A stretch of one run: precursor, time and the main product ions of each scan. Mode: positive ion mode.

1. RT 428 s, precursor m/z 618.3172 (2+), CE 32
  m/z (Th)  intensity
   86.0964         36
  129.1022         30
  136.0755         25
  147.0758         11
  181.0598          9
  199.0712          7
  199.1805          9
  209.0922          9
  217.0827         51
  226.1188         12
  243.1452         12
  245.0768        100
  358.1608         61
  389.2044         13
  471.2420         21
  503.2554         11
  570.3145          7
  649.2858          9
  666.3239         31
  667.3275          7
  765.3879         26
  878.4554          9

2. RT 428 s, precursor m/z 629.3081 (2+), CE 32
  m/z (Th)  intensity
  101.0712         12
  102.0549          9
  110.0715         36
  112.0876         22
  115.0867          9
  120.0808         14
  129.1021         21
  130.0495         12
  136.0758         13
  147.0769         11
  201.1238         14
  203.1027         12
  217.0820         17
  226.1194         10
  231.0964         15
  245.0771         23
  269.1261         10
  358.1613         12
  488.2443         14
  516.2424        100
  601.3323         57
  787.3699         12

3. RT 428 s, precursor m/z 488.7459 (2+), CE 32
  m/z (Th)  intensity
   70.0653        100
   72.0804          8
   74.0602          7
   84.0443         13
   84.0805         13
   86.0962         22
  110.0714         29
  112.0872         58
  120.0643          7
  120.0810         37
  129.1016         22
  136.0757         10
  156.0772          7
  201.1247         10
  226.1195          6
  239.1496          7
  267.1366         11
  341.6850         13
  442.2637         11
  460.2865          9
  500.2244         15
  710.3668          8

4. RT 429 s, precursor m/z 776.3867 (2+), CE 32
  m/z (Th)  intensity
  116.0708         31
  129.1024         95
  130.0503         32
  136.0760         70
  147.0767         48
  171.0767         44
  209.0935         30
  226.1205         43
  227.0666         40
  243.1453         46
  244.0921         65
  245.0766         43
  261.1200         40
  358.1620         32
  389.2115         50
  503.2550         59
  649.2949         28
  666.3214        100
  674.2997         30
  765.3908         56
  878.4754         45
  886.4501         27

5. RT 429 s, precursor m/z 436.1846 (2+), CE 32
  m/z (Th)  intensity
   70.0650          6
   86.0962          7
  130.0654         30
  132.0801          7
  159.0922         44
  188.0696         12
  205.0984          6
  241.5875          5
  255.5826          5
  290.1356          5
  298.1296          4
  312.1306         14
  312.6270          5
  320.6433          6
  321.1337         31
  321.6337          7
  371.0825          4
  405.1666         10
  405.6630         10
  414.1718        100
  414.6740         34
  436.1800         83

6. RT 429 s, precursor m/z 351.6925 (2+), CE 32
  m/z (Th)  intensity
   60.0445          4
   84.0445         19
   86.0965        100
   87.0554          6
   87.0999          4
  101.0712          9
  105.0652          3
  115.0504          8
  129.0654          5
  132.1021         46
  184.0718          5
  198.0873          7
  201.0979          6
  202.0813          3
  216.0982          6
  240.0967          4
  245.1833          5
  312.1300          8
  330.1408          4
  423.1621          3
  440.1868          4
  458.1981          6

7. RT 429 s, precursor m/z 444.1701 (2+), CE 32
  m/z (Th)  intensity
   70.0652         11
   72.0806         15
   84.0441         14
   86.0963         32
  110.0713         11
  112.0861         15
  117.0574         15
  130.0656         76
  143.0730         40
  144.0806         21
  159.0925         64
  188.0710         70
  205.0970         27
  306.1168         19
  328.1217         12
  328.6251         29
  329.1276         15
  413.1510         10
  422.1579        100
  422.6599         33
  444.1668         33
  526.1359         22

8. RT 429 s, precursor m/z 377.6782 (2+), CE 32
  m/z (Th)  intensity
   70.0655         30
   84.0447         26
   86.0962         51
  101.0715         16
  102.0557         14
  112.0876         16
  120.0812         20
  130.0652         20
  159.0925         20
  188.0714         31
  242.5640         14
  243.0861         22
  255.5652         20
  256.0662         23
  256.5630         20
  284.6364         17
  285.0320         14
  302.7954         16
  334.6267         24
  349.0507         17
  377.6799        100
  732.3562         39

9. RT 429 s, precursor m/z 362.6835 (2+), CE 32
  m/z (Th)  intensity
   86.0965        100
   87.0553         19
  101.0710          5
  115.0503         20
  132.1021         40
  154.0843          7
  274.1339          6
  274.6269          5
  283.1383         23
  283.6391          5
  324.1224          7
  345.1648          5
  352.1242          6
  369.1491          6
  395.2241          5
  452.1859         16
  462.1754          6
  480.1827         20
  523.2813          6
  565.2730         18
  593.2675         14
  610.3219         11

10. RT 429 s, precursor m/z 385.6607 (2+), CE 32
  m/z (Th)  intensity
   59.8483          9
   70.7117          9
   86.0965         14
  115.8767         11
  130.0657         49
  159.0663         11
  159.0909         53
  188.0697         15
  205.0975         12
  215.9277         10
  321.1406         13
  368.9185         13
  376.6546         41
  377.1513         27
  385.6625        100
  720.3912         12

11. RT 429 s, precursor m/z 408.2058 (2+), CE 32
  m/z (Th)  intensity
   70.0652         15
   74.0602         55
   84.0445        100
   86.0965         26
  102.0547         27
  110.0713         12
  130.0658         20
  159.0909         27
  185.0913         35
  188.0708         54
  203.1031         14
  205.0970         21
  213.0863         32
  251.1170         12
  269.1261         15
  377.6797         37
  378.1803         15
  399.2076         16
  408.2004         31
  585.3091         18
  603.3246         28
  714.3641         19

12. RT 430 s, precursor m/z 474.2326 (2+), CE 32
  m/z (Th)  intensity
   70.0654         47
   74.0601         29
   84.0446         36
   86.0965         31
   87.0553         67
   88.0394         28
  112.0868         28
  129.0675         27
  143.0817         27
  159.0921         28
  171.0766         45
  188.0697         76
  188.1042         59
  205.0968         35
  216.0980         34
  225.1733         29
  288.2054         24
  442.7180         32
  465.2274         74
  465.7238         53
  603.3217         71
  732.3731        100

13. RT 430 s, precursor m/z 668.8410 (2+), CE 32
  m/z (Th)  intensity
  110.0715        100
  120.0802         13
  129.1026         54
  130.0506         16
  136.0753         37
  147.0762         14
  156.0773         23
  201.1237         85
  202.1111         30
  229.1193         12
  460.2807         56
  461.2850         24
  462.2927         15
  506.2871         68
  622.3547         16
  629.6916         15
  651.3441         16
  662.0198         18
  662.3586         18
  662.6973         13
  887.4951         33
  888.0045         14

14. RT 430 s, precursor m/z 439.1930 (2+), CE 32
  m/z (Th)  intensity
   70.0648         27
   72.0809         90
   74.0602         28
   84.0440         27
   84.0804         61
   86.0963         56
   88.0400         19
  110.0713         57
  127.0876         23
  129.1032         26
  130.0656         89
  141.1015         19
  159.0929         17
  186.1242         38
  188.0712         36
  380.1691         23
  399.6382         26
  407.1781         35
  425.7167         20
  439.1936        100
  474.2307         19
  552.2921         20

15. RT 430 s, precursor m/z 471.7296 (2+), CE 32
  m/z (Th)  intensity
   70.0654         16
   72.0809        100
   84.0446         21
   84.0810          9
   86.0966         25
  102.0554         10
  110.0717         23
  187.1085         21
  196.0699         10
  217.0826         15
  245.0775         29
  274.1888         22
  280.1317         18
  298.1396         45
  304.1620         14
  326.1347         30
  358.1598         18
  403.2316         59
  404.2258          9
  518.2563         53
  519.2601         10
  617.3202         27

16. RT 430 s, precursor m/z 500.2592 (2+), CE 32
  m/z (Th)  intensity
   70.0652         15
   72.0809        100
   84.0807         19
   86.0965         39
   88.0396         21
  110.0715         34
  113.0713         29
  114.0551         15
  129.1024         21
  183.1132         17
  195.1136         15
  201.1236         88
  212.1396         92
  229.1185         19
  240.1341         54
  460.2768         16
  532.2729         31
  591.3303         82
  591.6564         39
  661.3122         40
  760.3829         67
  761.3846         20

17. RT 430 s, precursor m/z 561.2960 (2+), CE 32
  m/z (Th)  intensity
   84.0446         49
   84.0809         46
   86.0965         96
  101.0711         22
  102.0550         29
  129.1024         90
  136.0758         61
  147.1126         31
  181.0613         24
  226.0758         24
  227.0656         24
  261.1554         48
  355.1257         23
  356.1115         28
  424.2186         56
  468.2080         19
  469.1922         36
  523.2888         42
  552.2908        100
  552.7919         55
  561.2990         25
  636.3698         31

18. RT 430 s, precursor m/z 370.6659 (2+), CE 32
  m/z (Th)  intensity
   84.0447          4
   86.0965         42
  170.5503          8
  225.5757          5
  226.0681          5
  234.5795         29
  235.0753         17
  239.5714          4
  248.5772         24
  249.0763          7
  257.5819         25
  284.0677          4
  291.1216         17
  291.6192          4
  305.1201          6
  305.6155          4
  310.0780          4
  314.1241         87
  314.6256         20
  362.1511          4
  370.6660        100
  627.2374          6

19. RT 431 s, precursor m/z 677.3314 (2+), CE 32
  m/z (Th)  intensity
  110.0714         67
  129.1021          3
  130.0687          4
  159.0920          9
  195.0865          4
  200.1026          5
  201.1238          5
  213.0982         35
  228.0984          7
  639.8135          6
  662.3184          8
  662.8322          4
  668.8260          4
  677.3335        100
  798.7023          9
  799.0402          9
  799.3790          4
 1042.4877          5
 1113.5830          7
 1114.5630          3
 1141.5602         12
 1142.5283          5

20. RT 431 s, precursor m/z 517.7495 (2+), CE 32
  m/z (Th)  intensity
   72.0808         72
   84.0443         31
   84.0804         25
   86.0965        100
  101.0708         14
  110.0716         31
  129.1024         37
  136.0760         70
  157.0611         13
  188.0698         25
  202.0831         31
  205.0974         15
  226.1200         19
  243.1425         14
  244.0922         16
  500.2316         16
  503.2449         18
  508.7400         14
  603.3322         27
  666.3226         39
  732.3570         16
  833.4072         15

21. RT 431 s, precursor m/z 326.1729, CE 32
  m/z (Th)  intensity
   86.0969         44
   91.0538         36
   98.9846         44
  110.0724         55
  136.0750        100
  156.0777         71
  174.7915         38

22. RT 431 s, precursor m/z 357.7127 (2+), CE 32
  m/z (Th)  intensity
   54.7317         10
   70.0651         41
   84.0443         16
   86.0964        100
   87.0996         23
  110.0716         16
  116.0704         16
  130.0665          9
  132.1009         64
  133.1052         33
  159.0905         24
  188.0714         27
  196.1438         15
  197.1289         17
  198.1382         19
  201.1241         25
  213.1248         10
  226.1373         10
  322.9511         12
  397.1810         14
  405.2564         13
  539.6381          9

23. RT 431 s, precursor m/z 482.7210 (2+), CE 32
  m/z (Th)  intensity
   70.0650         28
   72.0803         31
   84.0447         34
   84.0807         45
   86.0960         56
   87.0562         17
   88.0395         16
  110.0711        100
  112.0867         16
  129.1018         35
  156.0772         19
  185.1611         17
  201.1220         48
  303.8019         16
  419.8544         27
  437.3092         29
  449.9056         23
  463.8802         19
  473.2239         19
  482.7270         84
  566.6423         23
  611.2369         20

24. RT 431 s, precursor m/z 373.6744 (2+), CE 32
  m/z (Th)  intensity
   83.0605         14
   84.0445         14
   86.0965         75
   87.1003          2
  101.0710          9
  129.0659         13
  132.1021        100
  133.1054          5
  141.0661          8
  152.1068          3
  169.1337          5
  196.1447         69
  197.1277         57
  198.1325          4
  214.1551         36
  215.1605          2
  224.1395         33
  225.1227         12
  242.1501         23
  245.1859          5
  355.2340         58
  356.2276         14

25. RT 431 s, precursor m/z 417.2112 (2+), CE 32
  m/z (Th)  intensity
   64.5214          6
   71.7628          5
   74.0600         33
   75.4521          5
   84.0445         24
   86.0965          6
  140.0708         10
  159.0919          6
  168.0661          8
  176.0660          8
  185.0922          8
  188.0705         18
  203.1012         35
  205.0986         11
  231.1002         12
  269.1230          8
  417.2084        100
  603.3173         29
  604.3383          7

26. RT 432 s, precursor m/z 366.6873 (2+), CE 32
  m/z (Th)  intensity
   56.5411         11
   70.0649         17
   84.0443         28
   86.0961         45
  110.0723         14
  112.0867         18
  126.7738         11
  130.0654         33
  132.0831         15
  138.0546         72
  159.0930         59
  168.0648         36
  187.0872         19
  188.0709        100
  205.0969         31
  328.3564         11
  334.6794         30
  335.1714         13
  369.1835         12
  397.1812         47
  510.2630         36
  605.7193         11

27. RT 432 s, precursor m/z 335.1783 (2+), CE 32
  m/z (Th)  intensity
   86.0962         50
   91.0542         25
   93.0699         22
   97.9860         20
  103.8596         21
  110.0704         32
  136.0752        100
  156.0759         45
  194.3099         20
  216.1019         29
  261.0598         31
  286.7244         23
  299.2011         32
  302.8238         23
  310.7409         25
  317.2141         24
  319.1389         25
  470.2543         23
  643.4500         25

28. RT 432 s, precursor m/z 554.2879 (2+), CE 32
  m/z (Th)  intensity
   84.0444         24
   84.0808         41
   86.0965         82
  102.0553         12
  110.0716         41
  120.0808         32
  129.1025        100
  136.0758         26
  199.1799         27
  217.0815         13
  223.1080         15
  245.0774         33
  270.1062         14
  358.1572         13
  460.3058         47
  461.3078         22
  547.9531         11
  548.6206         12
  554.2841         30
  578.7933         11
  716.8876         14
  717.3690         16

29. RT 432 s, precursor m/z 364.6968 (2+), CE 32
  m/z (Th)  intensity
   70.0652         24
   86.0963         17
   88.0393         40
  110.0715         60
  116.0709         61
  133.0611         48
  136.0759        100
  165.0555         18
  167.0938         13
  182.0806         27
  195.0880         35
  239.1502         18
  244.0927         25
  295.1735         17
  346.6873         28
  347.1883         14
  355.6933         19
  376.1608         20
  385.2548         25
  426.2744         20
  454.2678         15
  484.3273         35

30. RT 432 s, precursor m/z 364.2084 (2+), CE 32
  m/z (Th)  intensity
   70.0653         30
   86.0965         27
   88.0393         50
  110.0713         68
  116.0708         83
  133.0611         60
  136.0758        100
  167.0935         18
  182.0810         28
  195.0884         38
  239.1505         25
  244.0930         31
  295.1764         21
  337.6844         29
  346.6893         47
  355.6944         18
  376.1598         22
  385.2557         36
  426.2778         21
  444.2904         16
  454.2703         21
  484.3261         51

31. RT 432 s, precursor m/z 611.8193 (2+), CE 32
  m/z (Th)  intensity
   86.0965         45
  110.0714         17
  119.0816        100
  129.1023         55
  136.0759         39
  147.1128         23
  195.0765         35
  217.0818         15
  226.1188         15
  230.1134         79
  245.0769         45
  261.1554         40
  345.1408         19
  358.1607         32
  424.2185         57
  471.2468         15
  523.2863         29
  611.8184         29
  636.3747         22
  749.4561         14
  993.5272         63
  994.5259         26

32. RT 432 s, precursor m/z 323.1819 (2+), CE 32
  m/z (Th)  intensity
   84.0444          8
   86.0965        100
   87.0998          6
  101.0708         27
  132.1023         33
  145.0621          6
  190.8739         15
  202.8718          6
  206.8649          6
  208.8846         17
  218.8697         19
  220.8846          8
  230.8645          5
  235.1260          9
  258.8666         10
  276.8741          7
  290.9268          6
  308.9318         19
  497.2607          7
  514.2601          6
  534.3817          5
  584.6558          5

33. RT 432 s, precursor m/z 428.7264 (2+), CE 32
  m/z (Th)  intensity
   60.2094         14
   72.0805         16
   84.0445         40
   86.0965         29
  101.0710         19
  110.0714         62
  136.0760        100
  149.2014         14
  156.9586         14
  182.0788         15
  249.0978         25
  275.6559         17
  373.6923         22
  391.2060         15
  406.2232         15
  411.2142         19
  420.2102         19
  428.7217         65
  545.6343         15

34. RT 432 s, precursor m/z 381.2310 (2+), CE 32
  m/z (Th)  intensity
   60.0442         22
   78.7049         13
   86.0966         18
   96.7524         13
  100.9388         13
  110.0715         90
  138.3985         16
  156.0767         16
  312.1755         16
  322.6931         16
  331.6955         29
  372.2260         22
  381.2331        100
  447.9347         15

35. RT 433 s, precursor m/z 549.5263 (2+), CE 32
  m/z (Th)  intensity
   84.0444         29
   84.0810         34
   86.0964        100
  101.0706         17
  110.0715         40
  120.0811         35
  129.1025         40
  136.0761         28
  187.1441         28
  188.1478          8
  197.1288          9
  215.1396         15
  226.1214          7
  462.2940         12
  616.3027          7
  616.6432          8
  621.9872         18
  622.3220         52
  622.6610         22
  660.0123         18
  884.4548          8
  932.9711          8

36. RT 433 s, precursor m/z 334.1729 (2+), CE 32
  m/z (Th)  intensity
   85.6256         56
   86.0964         80
  302.7738        100

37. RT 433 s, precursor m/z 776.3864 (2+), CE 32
  m/z (Th)  intensity
  110.0717         77
  120.0808         20
  121.0290         10
  126.0550         27
  129.1022         53
  130.0499         11
  132.1024         12
  136.0762         27
  138.0545         19
  144.0665         22
  147.0763         10
  186.0776         17
  201.1234         30
  204.0876         16
  274.0902         18
  772.3955          9
  776.3958        100
  802.4072         22
  802.7441         19
  856.7568         13
 1101.5494         11
 1102.0745         10

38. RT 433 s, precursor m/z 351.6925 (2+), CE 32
  m/z (Th)  intensity
   84.0444         41
   84.0803         36
   86.0964        100
   88.5699         27
   96.5806         22
  110.0709         39
  116.0711         40
  132.1028         39
  166.5281         30
  202.8736         29
  218.8684         58
  220.8855         33
  336.9315         68
  411.8963         29
  559.6740         26

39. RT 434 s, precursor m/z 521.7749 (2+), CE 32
  m/z (Th)  intensity
   84.0445         47
   84.0809         27
   86.0964         25
  102.0550        100
  129.1024         70
  140.0707         33
  147.1131         42
  185.0922         23
  195.0767         25
  213.0874         28
  226.1189         27
  241.0819         48
  244.1293         25
  259.0924         47
  261.1558         91
  324.1189         22
  342.1283         29
  360.2242         89
  459.2926         67
  471.1712         57
  572.3766         30
  584.2562         27

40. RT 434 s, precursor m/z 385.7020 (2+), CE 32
  m/z (Th)  intensity
   56.0504         33
   62.7774         34
   70.0657         30
   74.0599         95
   84.0444         63
  110.0710         72
  130.6261         34
  136.0751         61
  156.0775        100
  315.1966         30
  367.6895         54

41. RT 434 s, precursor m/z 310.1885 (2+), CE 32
  m/z (Th)  intensity
   86.0965         71
  110.0715         46
  156.0770        100
  166.0605          6
  201.1267          8
  208.0072          8
  251.1479         17
  269.1598         42
  270.1624          7
  292.1781         33
  292.6807          9
  297.1826         20
  298.1897          6
  301.1847         15
  315.1950         32
  316.1983          5
  333.2066          8
  424.2605          8
  442.2678          6
  470.2655         26
  471.2723          7
  488.2762         12

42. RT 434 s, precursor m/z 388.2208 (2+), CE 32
  m/z (Th)  intensity
   59.8870          5
   70.0656          5
   81.0698          6
   82.2504          5
   84.0449          7
  110.0718         23
  113.9471          5
  120.0797          5
  156.0773         12
  159.1155          8
  212.1093          9
  268.1427         15
  286.1490         30
  287.1498          6
  347.2058         13
  356.2121          6
  370.2087         58
  370.7076         13
  379.2156         81
  379.7194         25
  388.2232        100
  423.2077         12

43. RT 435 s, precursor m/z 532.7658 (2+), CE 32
  m/z (Th)  intensity
   84.0446          4
   84.0808         13
  102.0550         11
  129.1024         12
  130.0863          6
  140.0707          4
  147.1130          6
  213.0874          3
  241.0826          5
  259.0929          4
  261.1561          4
  283.1381          3
  324.1189          3
  342.1305          3
  364.1079          3
  382.2097          3
  471.1727          7
  493.1535          5
  532.7662        100
  584.2545          3
  776.3727          3
  918.4156          3

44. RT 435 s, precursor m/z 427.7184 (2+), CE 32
  m/z (Th)  intensity
   84.0444         53
  101.0718         29
  110.0715        100
  129.0671         15
  136.0757         76
  182.0825         19
  185.0963         16
  221.1029         55
  249.0985         42
  297.1865         40
  315.1948         72
  319.1403         35
  333.2056         30
  382.1881         26
  401.1975         24
  410.2020         27
  418.7126         15
  419.2048         31
  427.7209         42
  430.1719         40
  487.1931         23
  504.2217         26

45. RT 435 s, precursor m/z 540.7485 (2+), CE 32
  m/z (Th)  intensity
   84.0445         10
   84.0809         27
   86.0960          7
  102.0555          6
  110.0714         10
  129.1021         10
  297.1519          5
  353.1637          5
  361.1833          6
  432.1945          8
  467.6957          5
  468.1893         14
  476.7017         15
  477.2051          5
  509.7324          7
  510.2286          6
  518.7333         17
  519.2358          7
  531.7436         29
  532.2407         24
  532.7363          6
  540.7480        100

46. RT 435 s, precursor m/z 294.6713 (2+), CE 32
  m/z (Th)  intensity
   60.0449         11
   84.0444         10
   84.9600          8
   86.0964        100
  101.0707         28
  105.0667         13
  132.1014         33
  174.9013          8
  199.0723          9
  208.8821         12
  216.0984         32
  218.8673          8
  230.8912          9
  236.8806         15
  248.9029         25
  250.8936         11
  254.8911          7
  257.1286          7
  259.1431         16
  262.8955         15
  279.9171         10
  344.1567         20

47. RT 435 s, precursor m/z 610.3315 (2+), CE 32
  m/z (Th)  intensity
   86.0965        100
  101.0710         27
  102.0546          8
  110.0715         38
  120.0811         35
  129.1029         25
  132.1018          7
  136.0759         23
  201.1242         12
  233.1663         15
  245.0775          7
  261.1591          8
  268.1399          7
  384.1464         18
  388.1735          7
  432.7275          8
  488.2407         33
  488.7388         13
  497.2306         17
  544.7830         15
  545.2845          7
  975.4810          9

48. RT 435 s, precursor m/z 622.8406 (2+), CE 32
  m/z (Th)  intensity
   86.0965        100
  101.0709         49
  102.0552         22
  110.0712         68
  120.0811         40
  129.1022         72
  136.0751         28
  147.1130         19
  185.0916         14
  185.1649         73
  213.1605         33
  231.0985         16
  262.1412         15
  333.1761         36
  432.2432         14
  507.7558         31
  508.2667         16
  516.7625         17
  613.8300         12
  904.4598         37
  905.4658         14
 1032.5168         23

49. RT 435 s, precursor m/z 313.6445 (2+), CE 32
  m/z (Th)  intensity
   86.0964         32
   91.0545         28
  103.0328          2
  148.7877          3
  149.0237         17
  162.5520          5
  176.5490          3
  265.0177          3
  278.0470          3
  281.0522         22
  282.0521          4
  283.0287          7
  284.0314          3
  297.0451          7
  298.6397         18
  299.0614        100
  299.1296          3
  300.0626         28
  313.6441         45
  352.0841          5
  483.1859          5
  513.1959          6

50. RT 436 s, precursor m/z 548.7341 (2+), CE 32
  m/z (Th)  intensity
   84.0445         18
   84.0809         30
   86.0965        100
   87.1000          7
  101.0711         12
  110.0716          9
  129.1024         29
  142.1229         11
  147.1128          7
  157.0975          8
  187.1443         44
  197.1291         15
  215.1392         18
  460.2815         17
  615.3128          9
  615.6451          6
  620.9852         20
  621.3198         42
  621.6550         25
  621.9893         10
  659.0129          8
  931.4738          8

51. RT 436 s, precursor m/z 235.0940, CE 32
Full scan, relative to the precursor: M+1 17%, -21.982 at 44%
  m/z (Th)  intensity
   84.9595          5
   86.0966         10
  189.0462          6
  207.0570          7
  220.9892          9
  235.0930        100

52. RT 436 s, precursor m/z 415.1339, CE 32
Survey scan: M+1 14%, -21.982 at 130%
  m/z (Th)  intensity
   70.0657         18
   86.0972         18
  110.0720         30
  129.1017         20
  148.8296         10
  415.1380        100

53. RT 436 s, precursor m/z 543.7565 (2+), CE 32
  m/z (Th)  intensity
   84.0447         23
   84.0807         28
   86.0965         46
  110.0716         42
  120.0811          9
  129.1025         21
  136.0767         13
  147.1144          6
  151.0846          7
  187.1466          8
  201.1240         15
  226.1200          6
  247.1116          6
  302.8052          6
  511.7443          6
  543.7569        100
  600.2999          6
  621.3188          7
  647.6937          8
  936.4107          7
 1064.5243         18
 1065.5306          7

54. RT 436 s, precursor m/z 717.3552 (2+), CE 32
  m/z (Th)  intensity
  101.0710         18
  110.0718        100
  120.0811         15
  129.1023         53
  130.0500         12
  136.0756         50
  147.0775         14
  185.1643         33
  195.0826         10
  213.1607         15
  216.0972         12
  244.0933         12
  249.0994         10
  612.3438         14
  689.0351         12
  713.3458         10
  717.3588         37
  744.3179         10
  856.9023         27
  857.4087         11
  879.3975         11
 1033.0229         11

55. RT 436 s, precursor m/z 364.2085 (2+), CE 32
  m/z (Th)  intensity
   70.0655         29
   84.0450         22
   86.0968         21
   88.0398         31
  110.0716        100
  116.0707         52
  133.0609         44
  136.0743         48
  167.0925         26
  182.0812         21
  195.0870         44
  209.1046         32
  244.0929         20
  297.1854         34
  315.1975         54
  333.2077         20
  334.6813         20
  346.1830         21
  370.1957         55
  385.2523         20
  484.3210         31
  531.2912         21

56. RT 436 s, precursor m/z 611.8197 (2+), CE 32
  m/z (Th)  intensity
   86.0965        100
  101.0713         23
  102.0548         10
  110.0715         80
  119.0825          8
  120.0808         27
  129.1023         40
  130.0500         11
  136.0753         21
  147.0769         11
  201.1218         27
  209.0932          9
  245.0796          9
  249.0998          6
  251.1495          7
  593.3547         67
  594.3516         13
  611.8106         20
  631.3238          7
  705.3387          7
  727.3784          7
  734.7289          7

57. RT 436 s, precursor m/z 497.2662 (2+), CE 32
  m/z (Th)  intensity
   84.0444         14
   84.0808         16
   86.0965         62
   88.0395         14
  102.0551         15
  129.1024         42
  136.0759         30
  147.1133         15
  181.0612         30
  199.0720         14
  199.1814         16
  217.0822         90
  226.1193         12
  227.1751         14
  244.1299         11
  245.0770        100
  261.1553         30
  358.1600         28
  424.2196         30
  523.2884         32
  636.3724         33
  749.4575         25

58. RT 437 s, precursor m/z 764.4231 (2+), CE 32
  m/z (Th)  intensity
  129.1024         80
  130.0500         43
  147.0766         69
  185.1650        100
  212.1028         34
  213.0880         31
  213.1593         56
  226.1193         43
  231.0980         38
  241.0818         33
  243.1432         52
  257.1220         47
  258.1082         38
  259.0922         32
  275.1334         31
  341.2201         35
  403.2304         51
  517.2737         84
  616.3409         83
  715.4102         50
  813.4328         31
  912.5020         36

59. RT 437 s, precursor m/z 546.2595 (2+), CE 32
  m/z (Th)  intensity
   86.0964          8
   87.0553          7
  120.0813        100
  121.0850          6
  249.1238         11
  267.1338         30
  356.6543          9
  390.6841          7
  399.1986         48
  399.6987         13
  404.6831          7
  413.1944         10
  472.7312          7
  501.2056         11
  537.2554         11
  587.2539          6
  598.2305          7
  615.2491         37
  616.2527          7
  797.3911         12
  825.3864         36
  826.3848         10

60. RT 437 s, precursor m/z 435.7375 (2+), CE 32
  m/z (Th)  intensity
   70.0652         13
   72.0809        100
   88.0394         15
  113.0710         31
  114.0553         19
  141.0655         10
  152.0700         14
  195.1126         17
  201.1240         14
  212.1397         82
  229.1187         12
  240.1342         37
  251.1401         19
  274.1866         13
  279.1340         10
  287.1362         16
  403.2299         38
  405.7018         18
  532.2729         39
  631.3412         65
  632.3448         13
  740.3946         10

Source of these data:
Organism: Homo sapiens
MS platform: Thermo Q Exactive HF-X Orbitrap
Preparation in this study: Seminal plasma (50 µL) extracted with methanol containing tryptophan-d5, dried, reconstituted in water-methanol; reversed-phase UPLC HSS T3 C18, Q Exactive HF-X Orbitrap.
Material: seminal plasma
Clinical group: low semen quality
Birth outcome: Live birth
Run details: seminal quality: LSQ
Data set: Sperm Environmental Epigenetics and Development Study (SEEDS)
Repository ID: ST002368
